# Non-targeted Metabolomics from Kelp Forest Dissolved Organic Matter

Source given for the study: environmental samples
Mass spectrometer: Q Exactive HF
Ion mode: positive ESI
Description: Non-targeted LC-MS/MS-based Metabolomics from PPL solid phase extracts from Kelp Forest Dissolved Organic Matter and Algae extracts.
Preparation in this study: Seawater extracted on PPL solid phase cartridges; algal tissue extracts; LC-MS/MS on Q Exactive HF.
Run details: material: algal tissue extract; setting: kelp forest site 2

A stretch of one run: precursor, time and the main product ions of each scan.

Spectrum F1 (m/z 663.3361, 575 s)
91.0209 (31) / 218.9472 (119) / 309.2430 (27) / 393.8689 (41) / 434.5162 (31) / 519.6243 (30) / 542.7245 (33) / 543.3903 (198) / 663.3356 (999)

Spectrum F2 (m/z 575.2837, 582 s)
63.9189 (40) / 71.0861 (39) / 89.0599 (39) / 239.0858 (36) / 242.1289 (36) / 428.7611 (40) / 455.3349 (117) / 471.3354 (36) / 495.3227 (60) / 575.2834 (999)

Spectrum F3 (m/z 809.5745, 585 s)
57.0705 (57) / 74.0970 (979) / 86.0973 (144) / 124.9997 (104) / 184.0734 (999) / 185.0768 (175) / 303.3219 (66) / 318.8240 (35) / 527.7065 (37) / 656.5251 (66)

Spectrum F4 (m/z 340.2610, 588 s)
57.0706 (114) / 74.0970 (999) / 98.9846 (422) / 155.0470 (39)

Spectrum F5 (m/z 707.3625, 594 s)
89.0597 (30) / 142.9387 (19) / 145.9804 (19) / 184.0739 (57) / 217.2470 (122) / 237.0235 (21) / 303.3264 (38) / 505.0744 (25) / 587.4091 (208) / 707.3623 (999)

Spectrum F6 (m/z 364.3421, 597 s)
57.0706 (141) / 74.0970 (999)

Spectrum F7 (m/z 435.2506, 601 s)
56.9364 (33) / 74.0971 (54) / 90.0319 (31) / 280.7438 (32) / 303.3094 (38) / 303.3419 (44) / 311.1614 (437) / 416.0585 (34) / 435.2509 (999)

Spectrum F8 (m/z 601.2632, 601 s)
76.0402 (21) / 89.0599 (37) / 107.0834 (25) / 198.9631 (47) / 265.8911 (28) / 270.9861 (150) / 303.3300 (44) / 345.0218 (29) / 601.2621 (999)

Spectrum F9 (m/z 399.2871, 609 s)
52.0448 (59) / 74.0969 (72) / 153.1081 (54) / 217.0400 (259) / 217.0652 (106) / 303.3120 (88) / 303.3451 (84) / 399.2871 (999)

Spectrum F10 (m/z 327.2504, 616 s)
67.0552 (32) / 69.0706 (34) / 77.0059 (235) / 95.0163 (530) / 115.8856 (31) / 118.0325 (86) / 312.1267 (47) / 327.2493 (999)

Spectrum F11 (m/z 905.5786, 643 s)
449.1955 (64) / 493.2282 (89) / 494.2322 (61) / 507.2420 (106) / 535.2316 (63) / 567.2606 (999) / 595.2560 (142) / 626.2728 (307) / 627.2813 (952) / 905.5773 (279)

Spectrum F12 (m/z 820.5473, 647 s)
60.0815 (37) / 86.0969 (314) / 125.0002 (81) / 146.9821 (104) / 184.0734 (999) / 637.4793 (317) / 761.4700 (77)

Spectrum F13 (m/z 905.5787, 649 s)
449.1962 (54) / 493.2242 (98) / 494.2313 (56) / 507.2411 (119) / 535.2345 (62) / 567.2602 (999) / 595.2545 (146) / 626.2733 (326) / 627.2814 (999) / 905.5791 (308)

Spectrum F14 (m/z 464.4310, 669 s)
57.0706 (103) / 74.0970 (999) / 216.7584 (197) / 303.3235 (63)

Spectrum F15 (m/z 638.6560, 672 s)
57.0706 (100) / 74.0970 (872) / 217.2060 (228) / 281.2955 (295) / 282.2792 (999) / 299.3071 (252) / 309.3257 (217) / 310.3100 (939) / 327.3374 (300) / 565.5661 (131)

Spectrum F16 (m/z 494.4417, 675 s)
57.0706 (125) / 71.0863 (40) / 74.0971 (999) / 85.1017 (33) / 286.9797 (39) / 303.3112 (37) / 303.3462 (52)

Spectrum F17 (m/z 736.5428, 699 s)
57.0706 (120) / 74.0970 (999) / 144.1020 (46) / 223.8504 (39) / 236.1494 (173) / 311.2583 (44) / 383.1389 (63) / 495.2649 (109) / 500.3921 (94) / 607.3854 (43)

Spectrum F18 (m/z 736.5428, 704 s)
57.0706 (131) / 74.0970 (999) / 383.1410 (48) / 439.2031 (73) / 495.2654 (101) / 551.3279 (51) / 607.3915 (36)

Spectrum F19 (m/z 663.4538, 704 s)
57.0706 (246) / 251.0463 (38) / 303.3349 (65) / 327.0780 (402) / 383.1407 (488) / 439.2036 (620) / 495.2657 (999) / 551.3287 (381) / 607.3918 (93) / 663.4587 (42)

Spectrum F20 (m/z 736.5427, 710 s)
57.0706 (125) / 74.0970 (999) / 236.1493 (235) / 383.1390 (41) / 439.2040 (58) / 472.3615 (38) / 495.2644 (120) / 500.3956 (94) / 551.3286 (67) / 607.3878 (39)

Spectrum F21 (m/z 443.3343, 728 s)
171.0142 (44) / 185.0297 (136) / 303.3464 (80) / 443.3357 (999)

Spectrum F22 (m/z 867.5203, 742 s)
61.0290 (46) / 73.0290 (51) / 85.0285 (45) / 91.0390 (47) / 95.0856 (44) / 259.0784 (40) / 313.2730 (49) / 497.3087 (300) / 543.2891 (120) / 799.5331 (999)

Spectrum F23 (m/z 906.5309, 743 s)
74.0969 (67) / 90.9767 (67) / 158.9633 (114) / 210.0224 (66) / 226.9501 (283) / 303.3326 (143) / 497.3084 (290) / 543.2875 (149) / 799.5343 (999) / 800.2383 (71)

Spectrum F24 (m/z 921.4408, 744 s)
86.0967 (75) / 146.9813 (107) / 270.9864 (287) / 286.9814 (76) / 329.0280 (471) / 401.0482 (67) / 603.2205 (757) / 645.2285 (153) / 670.4849 (135) / 921.4415 (999)

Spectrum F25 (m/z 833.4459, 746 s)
86.0972 (91) / 146.9816 (87) / 184.0737 (227) / 270.9855 (230) / 288.9957 (64) / 329.0269 (261) / 555.2190 (393) / 605.2362 (455) / 706.5374 (59) / 833.4482 (999)

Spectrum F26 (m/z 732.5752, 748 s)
57.0341 (50) / 70.0656 (37) / 85.0286 (36) / 113.0601 (106) / 184.0730 (83) / 363.2498 (40) / 389.2643 (33) / 645.5059 (999) / 658.5367 (258) / 732.5728 (140)

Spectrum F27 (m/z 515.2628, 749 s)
142.9381 (148) / 303.3087 (35) / 395.3146 (63) / 515.2621 (999)

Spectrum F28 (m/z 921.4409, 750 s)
146.9818 (125) / 270.9846 (190) / 303.3289 (85) / 329.0268 (310) / 363.1907 (60) / 603.2202 (627) / 629.2354 (102) / 645.2283 (128) / 670.4844 (113) / 921.4420 (999)

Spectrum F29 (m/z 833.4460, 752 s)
86.0969 (80) / 146.9821 (62) / 184.0731 (184) / 185.0771 (53) / 270.9860 (181) / 323.1960 (53) / 329.0282 (276) / 555.2220 (395) / 605.2365 (442) / 833.4481 (999)

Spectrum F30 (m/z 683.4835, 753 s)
74.1059 (61) / 90.9773 (328) / 119.1607 (54) / 129.9869 (117) / 139.9799 (59) / 410.1378 (51) / 420.1603 (50) / 615.3950 (95) / 615.4965 (999)

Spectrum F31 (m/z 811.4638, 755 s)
86.0971 (195) / 120.9666 (120) / 164.0094 (119) / 184.0734 (723) / 185.0773 (144) / 303.3354 (151) / 325.2344 (84) / 335.2588 (77) / 375.2505 (90) / 585.4484 (999)

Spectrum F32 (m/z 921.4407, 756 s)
86.0968 (152) / 146.9820 (237) / 270.9852 (274) / 321.1795 (77) / 329.0268 (355) / 603.2217 (559) / 629.2324 (130) / 645.2337 (101) / 670.4859 (318) / 921.4427 (999)

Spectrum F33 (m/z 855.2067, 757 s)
73.9441 (52) / 74.0971 (333) / 146.9817 (66) / 184.0735 (144) / 298.7737 (50) / 303.3109 (90) / 303.3476 (69) / 433.2634 (57) / 493.6689 (64) / 855.2043 (999)

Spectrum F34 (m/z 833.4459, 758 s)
86.0966 (73) / 184.0732 (108) / 270.9852 (200) / 273.1801 (51) / 288.9980 (58) / 323.1960 (59) / 329.0275 (296) / 555.2216 (369) / 605.2360 (483) / 833.4442 (999)

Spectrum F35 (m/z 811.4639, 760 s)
86.0969 (113) / 120.9667 (150) / 164.0085 (102) / 184.0736 (617) / 185.0766 (77) / 303.3459 (77) / 325.2346 (129) / 583.2517 (86) / 585.4492 (999) / 670.4922 (88)

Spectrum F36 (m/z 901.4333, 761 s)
76.9123 (52) / 216.7589 (388) / 270.9852 (135) / 303.3210 (102) / 329.0266 (186) / 555.2226 (252) / 605.2396 (353) / 616.9984 (54) / 833.2823 (78) / 833.4460 (999)

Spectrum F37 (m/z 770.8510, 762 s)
74.0973 (59) / 86.0602 (55) / 90.9772 (559) / 157.9741 (54) / 158.9642 (574) / 226.9516 (999) / 303.3372 (146) / 362.9264 (106) / 573.2101 (55)

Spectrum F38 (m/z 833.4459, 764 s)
86.0968 (49) / 184.0732 (119) / 185.0769 (51) / 270.9860 (222) / 273.1803 (58) / 323.1964 (65) / 329.0277 (247) / 555.2214 (370) / 605.2350 (375) / 833.4456 (999)

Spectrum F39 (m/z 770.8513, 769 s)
90.9771 (573) / 158.9640 (527) / 184.0727 (65) / 226.9513 (999) / 303.3066 (73) / 303.3446 (81) / 362.9285 (99)

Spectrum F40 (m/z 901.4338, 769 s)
64.0148 (46) / 77.8766 (56) / 86.0970 (68) / 270.9871 (100) / 329.0263 (155) / 555.2231 (344) / 605.2365 (319) / 829.3856 (68) / 833.4460 (999)

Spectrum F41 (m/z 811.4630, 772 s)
86.0969 (197) / 120.9664 (306) / 184.0734 (999) / 270.9865 (188) / 303.3370 (154) / 555.2216 (330) / 583.2499 (468) / 585.4484 (830) / 670.4890 (222) / 811.4592 (800)

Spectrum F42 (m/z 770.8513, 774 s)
74.0970 (47) / 90.9771 (535) / 158.9641 (553) / 184.0733 (54) / 221.1675 (72) / 221.1886 (49) / 226.9514 (999) / 343.9588 (40) / 362.9254 (112) / 407.1948 (38)

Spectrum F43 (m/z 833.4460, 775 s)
86.0968 (128) / 124.9373 (66) / 184.0734 (217) / 185.0768 (91) / 270.9867 (185) / 329.0267 (281) / 555.2229 (302) / 583.2520 (111) / 605.2367 (367) / 833.4463 (999)

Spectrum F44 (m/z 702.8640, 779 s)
90.9772 (707) / 158.9642 (649) / 184.0728 (143) / 226.9516 (999) / 294.9405 (33) / 362.9268 (49)

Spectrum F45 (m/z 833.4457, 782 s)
86.0969 (171) / 146.9819 (183) / 184.0730 (296) / 270.9862 (210) / 329.0280 (366) / 555.2192 (361) / 583.2540 (185) / 605.2362 (341) / 650.5194 (122) / 833.4490 (999)

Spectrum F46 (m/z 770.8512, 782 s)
74.0972 (44) / 90.9771 (559) / 99.9372 (40) / 129.9873 (39) / 158.9641 (574) / 184.0740 (62) / 226.9514 (999) / 362.9275 (114) / 543.5143 (40)

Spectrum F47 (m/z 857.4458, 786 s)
86.0969 (91) / 146.9819 (167) / 184.0730 (93) / 270.9856 (234) / 329.0276 (372) / 347.1942 (143) / 415.4899 (58) / 555.2203 (879) / 629.2359 (288) / 857.4471 (999)

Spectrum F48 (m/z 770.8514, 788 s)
90.9771 (558) / 158.9641 (562) / 184.0740 (44) / 226.9515 (999) / 294.9386 (39) / 362.9271 (127) / 406.0749 (31)

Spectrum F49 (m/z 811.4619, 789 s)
120.9660 (175) / 164.0086 (81) / 184.0732 (455) / 270.9856 (222) / 329.0285 (328) / 555.2214 (467) / 583.2513 (690) / 585.4505 (96) / 670.4912 (107) / 811.4622 (999)

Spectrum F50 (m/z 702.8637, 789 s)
86.0965 (34) / 89.0602 (33) / 90.9772 (710) / 158.9641 (677) / 184.0740 (162) / 226.9261 (50) / 226.9515 (999) / 303.3248 (72) / 362.9260 (36) / 551.8455 (32)

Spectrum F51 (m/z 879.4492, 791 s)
270.9845 (165) / 273.1788 (60) / 329.0268 (194) / 345.0236 (55) / 417.4308 (49) / 555.2177 (258) / 583.2518 (372) / 647.2734 (51) / 717.9221 (52) / 811.4615 (999)

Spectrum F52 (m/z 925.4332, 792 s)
198.9645 (49) / 270.9853 (140) / 329.0279 (202) / 347.1967 (86) / 510.3259 (37) / 555.2208 (543) / 629.2336 (199) / 857.4457 (999)

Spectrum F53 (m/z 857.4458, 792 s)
146.9826 (35) / 198.9648 (32) / 270.9860 (213) / 273.1815 (52) / 303.3341 (36) / 329.0277 (283) / 347.1954 (86) / 555.2216 (621) / 629.2365 (259) / 857.4459 (999)

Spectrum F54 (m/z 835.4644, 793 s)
184.0732 (209) / 188.2160 (50) / 192.2486 (57) / 285.2427 (84) / 303.3391 (67) / 399.2494 (192) / 609.4494 (999)

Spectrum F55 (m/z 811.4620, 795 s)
120.9663 (136) / 164.0088 (82) / 184.0733 (362) / 270.9856 (173) / 303.3387 (58) / 329.0272 (264) / 555.2211 (334) / 583.2522 (543) / 670.4924 (82) / 811.4615 (999)

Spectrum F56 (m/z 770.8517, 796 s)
90.9771 (589) / 158.9643 (540) / 226.9517 (999) / 303.3119 (63) / 303.3476 (40) / 362.9258 (85)

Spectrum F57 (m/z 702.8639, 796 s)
89.0601 (36) / 90.9771 (750) / 158.9641 (618) / 184.0734 (155) / 226.9516 (999) / 303.3169 (44) / 362.9262 (76) / 470.4323 (32) / 504.7682 (31) / 635.3993 (35)

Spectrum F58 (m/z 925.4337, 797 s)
146.9818 (44) / 270.9857 (171) / 288.9967 (50) / 303.3271 (57) / 329.0274 (236) / 347.1946 (51) / 555.2218 (464) / 629.2365 (239) / 857.2617 (58) / 857.4454 (999)

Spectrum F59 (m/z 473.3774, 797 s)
74.0971 (999) / 191.9126 (104) / 278.8416 (131) / 287.1929 (132) / 303.3375 (316)

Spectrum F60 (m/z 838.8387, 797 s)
74.0969 (78) / 90.9771 (468) / 158.9644 (419) / 184.0727 (48) / 226.9517 (999) / 294.9370 (63) / 303.3112 (51) / 303.3433 (65) / 362.9258 (142) / 631.6670 (51)
